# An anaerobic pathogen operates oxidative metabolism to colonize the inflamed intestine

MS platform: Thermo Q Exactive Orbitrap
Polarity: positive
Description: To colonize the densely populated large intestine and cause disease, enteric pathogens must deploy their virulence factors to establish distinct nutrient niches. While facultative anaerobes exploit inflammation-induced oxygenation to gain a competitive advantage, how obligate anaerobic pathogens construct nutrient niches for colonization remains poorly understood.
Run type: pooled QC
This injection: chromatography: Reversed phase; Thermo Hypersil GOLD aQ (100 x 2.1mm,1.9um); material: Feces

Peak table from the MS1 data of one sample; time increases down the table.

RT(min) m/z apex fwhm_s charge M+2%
1.47 201.627 1.1e6 2 - -
1.48 180.136 3.0e6 2 2 -
1.48 359.240 2.7e6 2 1 -
1.48 269.149 2.5e6 2 1 -
1.48 417.187 8.3e5 2 1 -
1.49 147.594 2.7e6 2 - -
1.49 289.150 2.5e6 2 1 -
1.49 389.239 1.8e6 2 1 -
1.49 374.119 1.7e6 3 1 -
1.49 172.060 1.7e6 3 - -
1.49 186.118 1.4e6 2 2 -
1.49 292.129 1.0e6 2 1 -
1.49 359.265 1.0e6 2 1 -
1.49 148.060 9.7e5 4 - -
1.49 120.081 8.0e5 2 - -
1.49 371.145 7.8e6 2 1 -
1.49 123.044 4.4e6 2 1 -
1.49 294.181 3.8e6 2 1 -
1.49 119.049 2.2e6 2 1 -
1.49 147.044 2.1e6 2 1 -
1.49 91.055 1.6e6 2 - -
1.49 363.155 1.4e6 2 1 -
1.49 212.103 1.2e6 2 - -
1.49 95.049 1.2e6 2 - -
1.49 212.053 1.1e6 2 - -
1.49 288.192 9.7e5 2 - -
1.50 195.123 1.4e6 2 - -
1.50 269.161 2.2e6 3 1 -
1.50 223.142 1.1e6 3 2 -
1.50 445.277 8.3e5 3 1 -
1.51 401.167 1.4e6 4 1 -
1.52 260.160 3.3e6 3 1 -
1.52 136.062 2.7e6 2 1 -
1.52 230.642 1.4e6 3 - -
1.52 374.203 1.1e6 3 1 -
1.52 460.276 8.9e5 3 1 -
1.52 152.057 8.3e6 2 1 -
1.52 375.192 2.0e6 4 1 -
1.53 137.046 7.5e6 1 1 -
1.53 173.116 1.4e6 4 2 -
1.53 200.121 1.3e6 3 2 -
1.53 282.083 1.2e6 2 1 -
1.53 270.181 7.8e5 3 - -
1.53 200.103 3.1e6 2 1 -
1.53 375.224 2.3e6 3 1 -
1.53 188.116 2.0e6 3 2 -
1.53 209.126 2.0e6 2 2 -
1.53 417.245 1.5e6 3 1 -
1.53 242.113 1.1e6 3 1 -
1.53 168.015 8.4e5 2 - -
1.54 259.093 2.4e6 3 - -
1.54 402.161 1.5e6 5 1 -
1.54 450.162 1.3e6 2 1 -
1.54 141.034 5.5e6 1 - -
1.54 552.180 1.6e6 2 1 -
1.54 345.224 1.4e6 3 1 -
1.54 520.190 9.0e5 2 - -
1.54 306.148 1.3e6 3 - -
1.54 230.114 9.7e5 3 1 -
1.55 297.144 3.0e6 3 1 -
1.55 311.124 1.2e6 3 1 -
1.55 138.043 1.1e6 2 - -
1.56 273.076 6.3e6 3 1 -
1.56 288.119 4.3e6 4 1 -
1.56 174.124 3.4e6 3 1 -
1.56 219.134 3.3e6 3 1 -
1.56 541.157 3.2e6 2 1 5
1.56 247.129 2.7e6 3 1 -
1.56 291.070 1.2e6 3 - -
1.56 559.151 8.5e5 2 1 -
1.57 501.230 9.3e5 2 1 -
1.57 233.150 6.2e6 3 1 -
1.57 524.174 1.8e6 2 1 -
1.57 230.102 1.4e6 3 1 -
1.57 256.093 6.1e6 3 1 -
1.57 180.136 4.2e6 3 2 -
1.57 259.129 2.1e6 4 1 -
1.57 377.167 1.2e6 3 1 -
1.57 102.128 1.1e6 2 - -
1.58 359.265 1.6e6 3 1 -
1.58 221.096 1.3e6 3 - -
1.59 283.140 1.0e6 3 1 14
1.59 172.108 5.9e6 2 1 2
1.59 304.150 3.4e6 3 1 -
1.59 440.225 9.0e5 3 1 14
1.61 215.139 2.3e6 3 1 -
1.61 273.119 1.3e6 3 1 -
1.61 260.161 4.0e6 3 1 -
1.61 159.149 2.0e6 2 1 -
1.61 237.145 9.0e5 3 2 -
1.61 194.140 8.5e5 2 - -
1.62 205.118 8.8e6 3 1 -
1.62 300.119 2.4e6 3 1 -
1.62 151.062 1.3e6 2 - -
1.62 221.092 2.7e6 3 1 -
1.62 465.209 2.5e6 3 1 -
1.62 233.108 2.4e6 4 2 -
1.62 322.187 1.8e6 3 1 -
1.62 374.119 1.3e6 3 1 -
1.62 333.177 1.1e6 3 1 -
1.62 620.203 8.6e5 3 1 -
1.63 161.597 1.7e6 2 2 -
1.63 503.210 7.8e5 3 1 -
1.63 361.172 7.8e5 3 1 -
1.64 152.057 8.5e6 3 1 -
1.64 268.104 7.7e6 3 1 15
1.64 269.161 3.1e6 3 1 -
1.64 206.102 9.6e5 3 - -
1.64 226.155 8.1e6 3 1 -
1.64 142.098 1.6e6 2 1 -
1.64 294.118 1.2e6 3 1 -
1.64 414.198 1.0e6 3 1 -
1.64 362.156 1.0e6 3 1 -
1.64 359.156 9.4e5 4 1 -
1.64 208.072 9.2e5 2 - -
1.65 271.140 8.9e6 3 1 -
1.65 188.055 1.5e6 3 1 -
1.65 213.980 9.7e5 4 - -
1.65 119.034 7.8e5 3 - -
1.65 375.224 1.6e6 3 1 -
1.65 188.116 1.6e6 3 2 -
1.65 174.124 1.2e6 2 - -
1.65 239.103 1.1e6 3 1 -
1.65 206.085 9.4e5 3 - -
1.66 178.090 4.1e6 3 1 4
1.66 247.129 3.9e6 3 1 -
1.66 290.171 2.1e6 3 1 -
1.66 260.197 1.9e6 3 1 -
1.66 253.118 1.4e6 3 1 -
1.66 503.282 1.0e6 3 - -
1.66 476.271 7.9e5 2 - -
1.67 232.129 2.8e6 3 1 -
1.67 238.639 1.4e6 3 2 -
1.67 196.097 9.9e5 3 1 -
1.67 252.145 1.5e6 3 2 -
1.67 90.055 9.3e5 3 - -
1.68 246.145 3.5e6 3 1 -
1.68 132.066 2.4e6 3 1 -
1.68 266.186 1.7e6 3 1 -
1.68 232.045 1.3e6 3 1 -
1.69 137.046 5.4e6 1 - -
1.69 153.066 6.1e6 4 1 -
1.69 198.087 9.6e5 3 1 -
1.70 180.136 2.1e6 3 2 -
1.70 386.659 1.1e6 4 2 -
1.70 205.108 8.3e5 3 2 -
1.70 294.218 2.1e6 3 1 -
1.70 147.612 9.8e5 3 - -
1.71 233.150 6.7e6 3 1 -
1.71 253.093 1.3e6 2 1 -
1.71 212.103 1.3e6 3 1 -
1.71 302.135 8.5e5 8 - -
1.71 230.102 8.3e5 8 - -
1.71 331.185 8.2e5 3 2 -
1.71 276.155 1.2e6 3 1 -
1.73 374.240 1.5e6 2 1 -
1.73 187.624 1.1e6 3 - -
1.73 194.139 1.3e6 3 2 -
1.73 344.690 1.3e6 2 2 -
1.73 281.635 1.1e6 4 2 -
1.73 442.228 1.1e6 2 1 -
1.73 328.160 1.1e6 3 1 -
1.73 133.099 8.5e5 3 - -
1.74 405.161 1.5e6 3 1 -
1.74 322.186 1.0e6 3 1 -
1.74 387.271 9.5e5 3 1 -
1.74 254.161 1.8e6 3 1 -
1.74 371.229 1.6e6 5 1 -
1.74 313.150 8.9e5 3 1 -
1.75 212.116 1.2e6 2 2 -
1.75 332.145 8.2e5 10 - -
1.75 237.090 8.1e5 3 1 -
1.76 175.108 7.1e6 3 1 -
1.76 200.103 1.2e6 3 - -
1.76 288.203 1.1e6 3 1 -
1.76 133.105 4.8e6 1 - -
1.76 180.136 3.6e6 3 2 -
1.76 184.061 3.3e6 3 1 -
1.76 462.183 3.1e6 3 - -
1.76 229.118 2.2e6 4 1 -
1.76 359.265 2.0e6 3 1 -
1.76 415.182 1.1e6 3 - -
1.76 620.203 9.3e5 4 - -
1.76 403.230 7.9e5 3 1 -
1.77 127.050 2.2e6 3 1 -
1.78 264.101 1.0e6 3 1 -
1.78 299.082 8.8e5 3 2 -
1.78 253.082 1.1e6 3 1 -
1.78 276.144 8.8e5 3 1 -
1.78 261.145 3.8e6 3 1 -
1.78 233.113 1.5e6 3 1 -
1.78 140.034 8.1e5 3 - -
1.79 247.129 3.7e6 3 1 -
1.79 160.097 3.1e6 3 1 -
1.79 190.107 1.3e6 4 - -
1.79 86.060 9.9e5 6 - -
1.79 284.124 9.7e5 3 1 -
1.79 180.088 1.3e6 2 1 -
1.79 303.166 1.1e6 4 1 -
1.80 294.155 2.0e6 7 - -
1.80 388.135 1.2e6 3 1 -
1.80 153.041 8.2e5 3 - -
1.81 292.202 3.2e6 3 1 -
1.81 285.083 1.4e6 3 1 -
1.81 260.161 1.3e6 3 1 -
1.81 147.044 1.1e6 3 1 -
1.81 223.634 8.5e5 3 2 -
1.82 146.165 8.2e5 3 1 -
1.82 140.082 4.3e6 2 1 -
1.82 234.087 1.7e6 3 1 -
1.82 273.144 1.0e6 3 1 -
1.83 283.140 2.6e6 3 1 -
1.83 217.155 1.4e6 4 1 -
1.83 475.287 8.4e5 3 - -
1.83 187.155 3.3e6 3 1 -
1.83 238.147 9.4e5 3 2 -
1.84 86.097 5.5e6 1 - -
1.84 146.081 8.2e5 3 - -
1.85 169.061 1.3e6 3 1 -
1.85 342.166 1.5e6 3 1 -
1.85 362.156 9.6e5 4 - -
1.85 260.197 3.2e6 3 1 -
1.86 272.202 2.9e6 3 2 -
1.86 294.217 8.0e5 3 1 -
1.86 207.080 1.6e6 3 1 5
1.86 188.092 1.2e6 4 1 -
1.88 133.099 1.5e6 3 1 -
1.88 177.132 1.1e6 2 3 -
1.88 376.171 8.8e5 3 - -
1.89 347.156 3.3e6 4 - -
1.89 265.195 1.9e6 3 2 -
1.89 271.129 7.8e5 3 1 -
1.90 494.210 3.3e6 3 1 9
1.90 237.087 9.3e5 3 1 -
1.91 233.113 6.8e6 3 1 -
1.91 212.103 3.7e6 4 1 -
1.91 228.050 2.5e6 4 1 -
1.91 472.282 2.5e6 3 2 -
1.91 247.129 1.2e6 3 - -
1.91 259.092 9.1e5 3 - -
1.91 221.095 1.3e6 3 1 -
1.91 307.122 9.1e5 3 1 -
1.92 194.139 1.5e6 3 2 -
1.92 203.139 5.7e6 1 - -
1.92 159.149 1.1e6 2 1 -
1.93 224.078 3.9e6 1 - -
1.93 215.139 2.1e6 1 - -
1.93 410.167 2.0e6 4 1 -
1.93 273.144 1.4e6 3 1 -
1.93 298.115 4.4e6 3 1 -
1.93 154.050 9.4e5 3 - -
1.93 186.076 9.2e5 4 1 -
1.96 215.139 4.9e6 3 1 -
1.96 285.156 9.4e5 5 - -
1.96 196.064 1.2e6 1 - -
1.97 261.144 4.4e6 3 - -
1.97 168.123 1.9e6 2 1 -
1.97 228.171 7.9e5 3 1 -
1.98 347.192 8.2e5 3 1 -
1.99 168.123 2.1e6 2 1 -
1.99 150.055 1.4e6 3 1 -
1.99 288.203 1.2e6 3 - -
1.99 173.079 8.4e5 3 - -
1.99 151.097 4.0e6 3 1 -
1.99 196.064 3.5e6 3 - -
1.99 374.198 7.8e5 3 2 -
2.00 182.081 1.4e6 3 1 -
2.00 126.022 1.0e6 3 - -
2.00 190.107 1.3e6 2 - -
2.01 269.113 1.7e6 4 1 -
2.01 218.139 9.9e5 2 1 -
2.01 116.107 9.4e5 3 1 -
2.01 113.964 7.8e5 31 - -
2.02 221.092 1.5e6 4 1 -
2.03 737.320 7.7e5 4 1 11
2.03 320.145 1.5e6 4 1 -
2.03 160.076 1.2e6 3 1 -
2.04 226.119 1.9e6 3 2 -
2.05 189.123 3.1e6 3 1 -
2.05 213.087 1.6e6 3 - -
2.05 451.230 7.9e5 3 1 -
2.05 206.102 1.1e6 4 1 -
2.06 299.135 1.0e6 4 1 -
2.07 265.085 5.5e6 4 1 4
2.07 276.155 8.6e5 4 1 -
2.07 214.119 8.4e5 3 - -
2.07 296.124 8.3e5 4 1 -
2.08 301.151 8.7e5 4 - -
2.09 333.192 8.5e5 3 1 -
2.09 160.133 8.3e5 5 1 -
2.10 303.166 7.9e5 4 1 14
2.10 190.107 2.7e6 4 1 -
2.11 239.103 2.2e6 4 1 -
2.12 284.161 1.3e6 4 1 -
2.14 325.685 1.9e6 3 2 -
2.14 217.459 1.3e6 4 3 -
2.14 204.087 1.4e6 6 - -
2.14 253.118 1.2e6 4 1 -
2.14 180.102 1.9e6 2 - -
2.14 337.079 1.9e6 3 1 -
2.15 318.166 9.3e5 4 1 -
2.16 310.140 7.9e5 3 1 -
2.16 306.166 8.1e5 4 1 -
2.17 348.140 5.4e6 4 1 -
2.19 203.139 6.5e6 4 1 -
2.20 283.104 1.6e6 3 1 -
2.20 151.062 1.3e6 3 1 -
2.21 306.148 1.1e6 4 1 6
2.21 283.140 7.9e5 3 1 -
2.22 285.156 7.7e6 4 1 -
2.23 356.120 1.5e6 4 1 -
2.26 233.113 1.2e6 4 1 -
2.27 290.135 5.5e6 4 1 3
2.28 245.161 1.1e6 3 1 -
2.29 303.145 1.3e6 3 - -
2.29 322.107 9.6e5 4 1 -
2.29 347.156 8.5e5 4 1 -
2.30 189.124 2.2e6 3 1 -
2.30 190.108 1.5e6 4 1 -
2.31 182.093 1.3e6 4 1 -
2.31 253.118 1.6e6 4 1 -
2.32 379.128 1.3e6 4 1 6
2.32 263.103 9.6e5 4 1 -
2.32 247.111 1.1e6 4 - -
2.33 265.085 1.3e6 4 1 5
2.33 380.112 1.0e6 4 1 5
2.37 187.144 2.0e6 4 2 -
2.37 311.124 1.1e6 4 1 -
2.38 342.166 3.0e6 5 1 -
2.38 194.067 2.1e6 3 - -
2.40 334.161 7.8e5 10 1 -
2.41 361.172 3.1e6 4 1 2
2.42 256.177 1.5e6 3 1 -
2.42 294.145 1.2e6 4 - -
2.42 196.122 1.2e6 3 2 -
2.42 361.198 8.9e5 4 1 -
2.42 255.145 1.8e6 4 - -
2.43 306.145 1.3e6 4 1 -
2.45 162.055 5.7e6 1 - -
2.45 263.096 1.1e6 4 1 7
2.48 162.055 7.4e6 3 1 -
2.48 224.055 6.6e6 3 1 1
2.48 206.045 1.1e6 4 1 -
2.48 246.037 2.0e6 4 1 -
2.48 304.150 1.1e6 8 - -
2.48 250.129 8.1e5 3 1 -
2.49 127.050 8.8e6 1 - -
2.50 243.098 2.1e6 3 1 -
2.51 118.086 2.2e6 29 - -
2.51 265.080 1.3e6 3 1 -
2.51 215.139 9.9e5 35 - -
2.52 294.181 9.3e5 6 1 -
2.53 332.685 8.1e5 4 2 -
2.54 267.134 2.0e6 4 1 -
2.55 410.138 1.4e6 4 1 -
2.56 253.155 5.1e6 3 1 1
2.57 98.512 9.7e5 11 - -
2.57 279.134 8.8e5 4 1 -
2.57 288.143 7.8e5 4 2 -
2.59 414.202 1.1e6 4 1 -
2.60 100.112 9.6e5 3 1 -
2.61 432.245 7.8e5 4 1 -
2.62 281.113 8.5e5 4 1 -
2.63 431.250 1.2e6 4 1 -
2.65 297.108 1.6e6 4 1 -
2.66 118.086 2.2e6 2 - -
2.67 218.096 7.8e5 1 - -
2.67 247.129 3.3e6 4 1 -
2.67 276.108 1.3e6 4 1 -
2.67 260.160 1.1e6 3 1 -
2.70 201.147 9.3e5 3 2 -
2.70 426.223 8.3e5 4 1 -
2.70 218.096 1.2e6 3 1 -
2.71 346.161 2.4e6 4 1 2
2.71 368.143 9.7e5 4 1 -
2.71 328.186 8.6e5 4 1 -
2.73 128.131 1.3e6 1 - -
2.73 197.128 9.6e5 3 2 -
2.73 98.512 9.2e5 4 - -
2.74 362.155 2.1e6 4 1 3
2.74 175.140 3.4e6 1 - -
2.75 279.101 1.2e6 4 1 5
2.77 127.125 2.2e6 2 1 -
2.77 419.177 8.9e5 4 - -
2.77 141.959 8.8e5 82 - -
2.78 173.130 4.9e6 2 1 6
2.79 166.086 1.8e6 1 - -
2.79 231.134 2.1e6 4 1 -
2.79 98.512 9.8e5 3 - -
2.80 127.125 2.1e6 2 - -
2.81 118.086 2.1e6 2 - -
2.81 85.085 1.5e6 1 - -
2.81 113.964 8.6e5 35 - -
2.82 154.050 1.6e6 4 1 -
2.84 118.086 2.2e6 1 - -
2.84 100.076 1.6e6 4 1 -
2.84 334.160 3.2e6 4 1 -
2.84 272.124 8.8e5 4 1 -
2.85 188.068 1.5e6 2 - -
2.85 98.512 9.4e5 13 - -
